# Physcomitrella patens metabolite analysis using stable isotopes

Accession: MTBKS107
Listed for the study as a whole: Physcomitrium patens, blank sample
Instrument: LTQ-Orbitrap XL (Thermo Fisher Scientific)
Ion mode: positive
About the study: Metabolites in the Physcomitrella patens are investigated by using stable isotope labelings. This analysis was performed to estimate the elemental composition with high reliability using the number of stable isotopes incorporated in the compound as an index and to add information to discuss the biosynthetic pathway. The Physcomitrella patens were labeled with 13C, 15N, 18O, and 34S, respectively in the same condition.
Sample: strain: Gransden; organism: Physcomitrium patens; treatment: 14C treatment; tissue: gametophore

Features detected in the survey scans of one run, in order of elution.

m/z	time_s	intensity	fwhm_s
449.111	1341	4.6e5	10
789.375	1341	4.2e5	10
450.114	1341	4.1e5	10
359.170	1341	3.0e5	10
321.217	1348	6.4e5	9
322.221	1348	4.5e5	9
323.224	1348	2.4e5	9
396.195	1360	1.1e6	10
395.191	1360	1.1e6	12
397.198	1360	5.8e5	12
195.088	1369	6.1e5	34
410.202	1376	7.9e5	12
411.205	1376	6.6e5	12
393.176	1376	6.2e5	12
438.234	1376	5.7e5	12
394.179	1376	5.2e5	12
439.237	1376	4.8e5	12
412.209	1376	3.1e5	9
651.266	1386	3.8e5	10
393.176	1388	5.4e5	11
394.179	1388	4.7e5	11
360.228	1394	4.0e6	9
361.231	1394	3.5e6	9
362.235	1394	2.3e6	9
363.238	1394	1.3e6	9
364.241	1394	6.3e5	9
365.245	1394	3.1e5	9
395.191	1398	5.0e5	9
396.195	1398	4.8e5	9
223.064	1404	2.8e5	141
635.271	1410	4.6e6	9
184.189	1410	1.1e6	9
638.281	1410	1.0e6	9
1118.475	1410	9.0e5	9
1118.675	1410	8.3e5	9
1118.274	1410	8.0e5	9
1118.876	1410	8.0e5	9
1117.873	1410	6.7e5	7
1118.074	1410	6.5e5	9
1117.672	1410	6.4e5	9
1117.271	1410	5.1e5	9
1117.472	1410	4.8e5	9
1117.070	1410	3.5e5	9
1116.870	1410	3.0e5	9
1116.669	1410	2.7e5	9
318.139	1410	2.6e5	7
195.088	1411	6.4e5	53
651.266	1415	1.1e6	10
172.133	1415	2.8e5	8
182.190	1424	1.4e6	8
490.229	1424	1.1e6	10
491.232	1424	9.8e5	10
492.235	1424	6.6e5	10
172.133	1424	6.6e5	8
207.138	1424	4.8e5	10
473.202	1424	4.3e5	10
493.239	1424	3.9e5	10
474.205	1424	3.9e5	10
475.209	1424	2.5e5	10
217.191	1426	4.5e5	19
182.190	1429	7.2e6	7
183.194	1429	9.0e5	9
639.285	1429	7.2e5	23
640.288	1429	4.8e5	25
223.064	1440	3.5e5	23
430.244	1440	3.1e5	10
389.163	1449	2.7e5	9
388.160	1449	2.6e5	9
195.088	1458	6.1e5	21
451.190	1465	9.4e5	9
450.187	1465	9.3e5	9
452.194	1465	7.2e5	9
453.197	1465	4.8e5	9
635.271	1482	3.2e6	22
637.278	1484	1.4e6	24
638.281	1484	1.2e6	22
639.284	1493	9.0e5	22
195.088	1494	6.1e5	33
195.087	1510	5.9e5	21
459.213	1524	3.7e5	14
458.210	1527	4.8e5	14
457.207	1527	4.2e5	14
195.087	1529	5.9e5	43
195.088	1567	5.6e5	16
623.271	1601	3.2e5	14
195.088	1615	5.4e5	12
207.159	1626	1.2e6	11
252.217	1626	1.2e6	11
224.185	1626	7.4e5	11
195.087	1633	5.6e5	89
223.063	1677	7.9e5	229
195.087	1698	5.2e5	20
442.228	1712	2.5e6	10
443.231	1712	2.4e6	10
444.234	1712	1.3e6	10
195.087	1716	5.1e5	35
223.063	1725	8.2e5	107
540.252	1737	2.6e5	12
541.255	1737	2.5e5	12
171.149	1761	5.3e5	14
